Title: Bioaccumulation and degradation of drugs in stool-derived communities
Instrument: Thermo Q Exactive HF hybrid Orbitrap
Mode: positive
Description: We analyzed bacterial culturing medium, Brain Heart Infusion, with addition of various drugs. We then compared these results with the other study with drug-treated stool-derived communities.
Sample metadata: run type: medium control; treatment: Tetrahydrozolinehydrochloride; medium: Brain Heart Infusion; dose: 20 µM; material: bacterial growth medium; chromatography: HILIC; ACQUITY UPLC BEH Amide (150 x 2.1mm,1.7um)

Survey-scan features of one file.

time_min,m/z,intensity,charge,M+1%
2.91,646.6617,3.0e6,3,97
2.91,374.2395,2.0e6,-,-
2.91,208.0816,9.1e5,-,-
2.91,802.4465,8.0e5,1,51
2.91,389.2153,7.4e5,-,-
2.91,388.1829,6.1e5,-,-
2.91,222.0972,5.9e5,-,-
2.91,350.1562,5.8e5,-,-
2.91,339.1401,5.6e5,-,-
2.91,191.0663,5.6e5,-,-
2.91,449.1879,5.2e5,-,-
2.91,886.4152,5.1e5,-,-
2.91,336.6913,4.7e5,-,-
2.91,728.6954,4.3e5,-,-
2.91,240.0969,4.3e5,-,-
2.91,700.3262,4.1e5,-,-
2.91,132.0656,4.0e5,-,-
2.91,460.2518,3.9e5,-,-
2.91,157.1085,4.6e6,2,12
2.91,235.0925,4.5e6,1,8
2.91,282.1184,3.3e6,1,9
2.91,324.0593,3.2e6,-,-
2.91,204.0980,2.6e6,-,-
2.91,133.5843,2.2e6,-,-
2.91,250.0923,2.1e6,-,-
2.91,220.0816,1.8e6,-,-
2.91,403.2301,1.7e6,-,-
2.91,274.1034,1.7e6,-,-
2.91,192.0867,1.5e6,-,-
2.91,405.7113,1.3e6,2,36
2.91,561.2513,1.2e6,-,-
2.91,112.0508,1.2e6,-,-
2.91,408.2097,1.1e6,-,-
2.91,411.1616,8.8e5,-,-
2.91,306.1296,7.5e5,-,-
2.91,590.2997,7.5e5,-,-
2.91,556.2988,7.5e5,-,-
2.91,279.1188,5.9e5,-,-
2.91,546.2877,5.3e5,-,-
2.91,283.1525,5.0e5,-,-
2.91,265.1948,4.9e5,-,-
2.91,401.7267,4.6e5,-,-
2.91,317.1455,3.9e5,-,-
2.91,197.0923,3.6e5,-,-
2.91,409.2072,3.6e5,-,-
2.92,295.1138,4.0e6,-,-
2.92,305.1455,2.9e6,1,12
2.92,262.1035,2.3e6,-,-
2.92,161.1285,1.8e6,-,-
2.92,231.0977,1.5e6,-,-
2.92,259.0926,1.3e6,-,-
2.92,238.0922,1.3e6,-,-
2.92,309.1293,1.1e6,-,-
2.92,292.1029,8.5e5,-,-
2.92,249.1453,8.4e5,-,-
2.92,344.2008,8.1e5,2,35
2.92,253.0854,7.9e5,-,-
2.92,378.1510,7.2e5,-,-
2.92,264.1192,7.1e5,-,-
2.92,324.1841,5.4e5,-,-
2.92,392.1664,5.3e5,-,-
2.92,171.1129,4.6e5,-,-
2.92,143.6075,4.3e5,-,-
2.92,324.1668,4.3e5,-,-
2.92,145.0608,3.5e5,-,-
2.93,253.1296,4.3e6,1,12
2.93,143.1054,4.2e6,-,-
2.93,303.2028,3.3e6,1,15
2.93,136.5896,3.2e6,-,-
2.93,285.2035,2.6e6,-,-
2.93,646.3231,1.5e6,-,-
2.93,361.2082,1.2e6,-,-
2.93,313.1749,1.2e6,-,-
2.93,381.7109,1.1e6,2,42
2.93,435.1723,8.0e5,-,-
2.93,436.2406,7.1e5,-,-
2.93,376.2271,6.4e5,-,-
2.93,322.1797,6.2e5,-,-
2.93,389.1666,5.8e5,-,-
2.93,435.2405,5.4e5,-,-
2.93,353.1557,4.9e5,-,-
2.93,395.2043,3.8e5,-,-
2.94,272.1718,4.3e6,1,10
2.94,476.1989,3.8e6,1,22
2.94,364.0654,3.7e6,-,-
2.94,157.0744,3.3e6,-,-
2.94,234.1084,3.1e6,-,-
2.94,446.2607,3.0e6,1,20
2.94,156.0708,2.4e6,-,-
2.94,156.0692,2.1e6,-,-
2.94,156.1133,1.3e6,-,-
2.94,156.0423,1.2e6,-,-
2.94,361.2197,1.2e6,-,-
2.94,221.0769,1.0e6,-,-
2.94,95.0607,1.0e6,-,-
2.94,83.0608,9.7e5,-,-
2.94,93.0451,9.7e5,-,-
2.94,156.0640,9.7e5,-,-
2.94,404.2505,9.4e5,-,-
2.94,432.2446,9.1e5,-,-
2.94,290.2075,8.4e5,-,-
2.94,440.2383,8.3e5,2,51
2.94,152.0568,8.2e5,-,-
2.94,251.1918,7.3e5,-,-
2.94,476.2717,5.4e5,-,-
2.94,666.9971,5.0e5,-,-
2.94,195.1233,4.9e5,-,-
2.94,111.0556,4.7e5,-,-
2.94,597.8081,4.3e5,-,-
2.94,342.1773,4.2e5,-,-
2.94,445.2774,4.0e5,-,-
2.94,156.0836,2.0e6,-,-
2.94,260.1718,1.2e6,-,-
2.94,695.6732,1.1e6,3,94
2.94,589.3101,1.0e6,2,53
2.94,193.0819,1.0e6,-,-
2.94,272.1898,6.2e5,-,-
2.94,265.2388,5.8e5,-,-
2.94,97.0400,3.5e5,-,-
2.95,129.1023,3.8e6,-,-
2.95,158.0924,3.6e6,-,-
2.95,336.1401,1.7e6,-,-
2.95,675.2830,1.7e6,1,27
2.95,400.2303,1.5e6,-,-
2.95,675.3302,1.3e6,1,47
2.95,252.1344,1.3e6,-,-
2.95,261.1193,1.2e6,-,-
2.95,414.2463,1.1e6,-,-
2.95,112.0872,1.0e6,-,-
2.95,181.1565,8.6e5,-,-
2.95,408.2342,6.6e5,-,-
2.96,457.2770,2.5e6,-,-
2.96,257.1972,1.9e6,-,-
2.96,315.2027,1.4e6,-,-
2.96,175.7695,1.0e6,-,-
2.96,582.8025,8.2e5,-,-
2.96,258.1870,7.9e5,-,-
2.96,574.8065,7.6e5,-,-
2.96,582.3016,6.8e5,-,-
2.96,735.3723,5.9e5,-,-
2.96,113.0711,5.3e5,-,-
2.96,462.2552,5.2e5,-,-
2.96,371.6631,3.9e5,-,-
2.96,138.1365,2.7e6,-,-
2.96,263.0873,2.4e6,-,-
2.96,577.2460,2.2e6,1,28
2.96,317.1933,2.0e6,-,-
2.96,112.0758,1.4e6,-,-
2.96,147.6138,1.3e6,-,-
2.96,146.6142,1.3e6,-,-
2.96,669.3517,1.2e6,2,85
2.96,174.1349,1.2e6,-,-
2.96,131.0835,1.1e6,-,-
2.96,438.7358,1.0e6,-,-
2.96,174.4720,9.8e5,-,-
2.96,92.1313,8.8e5,-,-
2.96,388.2304,8.4e5,-,-
2.96,102.0916,8.3e5,-,-
2.96,315.7127,6.0e5,-,-
2.96,329.1933,4.6e5,-,-
2.97,490.2145,3.4e6,1,21
2.97,372.2240,3.0e6,-,-
2.97,293.2181,2.5e6,-,-
2.97,322.7081,1.7e6,-,-
2.97,360.2240,1.5e6,-,-
2.97,101.1076,1.3e6,-,-
2.97,207.6266,8.4e5,-,-
2.97,301.1872,7.4e5,-,-
2.97,191.0663,7.1e5,-,-
2.97,220.0928,6.9e5,-,-
2.97,572.3406,5.6e5,-,-
2.97,411.2169,5.5e5,-,-
2.97,335.1562,4.6e5,-,-
2.97,244.1840,4.5e5,-,-
2.97,430.2412,4.1e6,1,22
2.97,257.2336,4.1e6,1,11
2.97,213.0982,3.3e6,-,-
2.97,247.6579,3.2e6,-,-
2.97,396.2368,2.8e6,2,71
2.97,494.3085,2.4e6,-,-
2.97,70.0657,1.8e6,-,-
2.97,313.1870,1.5e6,-,-
2.97,611.3042,1.3e6,-,-
2.97,257.1790,8.7e5,-,-
2.97,390.2346,7.9e5,-,-
2.97,431.2615,7.2e5,-,-
2.97,213.1346,6.6e5,-,-
2.97,146.1289,6.3e5,-,-
2.97,120.6073,5.6e5,-,-
2.97,416.2505,5.4e5,-,-
2.97,61.5384,4.2e5,-,-
2.98,289.1870,3.1e6,-,-
2.98,533.2745,1.3e6,-,-
2.98,558.3254,1.3e6,-,-
2.98,117.0742,1.1e6,-,-
2.98,298.1820,6.7e5,-,-
2.98,517.2736,6.4e5,-,-
2.98,477.7516,6.0e5,-,-
2.98,389.2143,4.4e5,-,-
2.98,64.0337,4.3e5,-,-
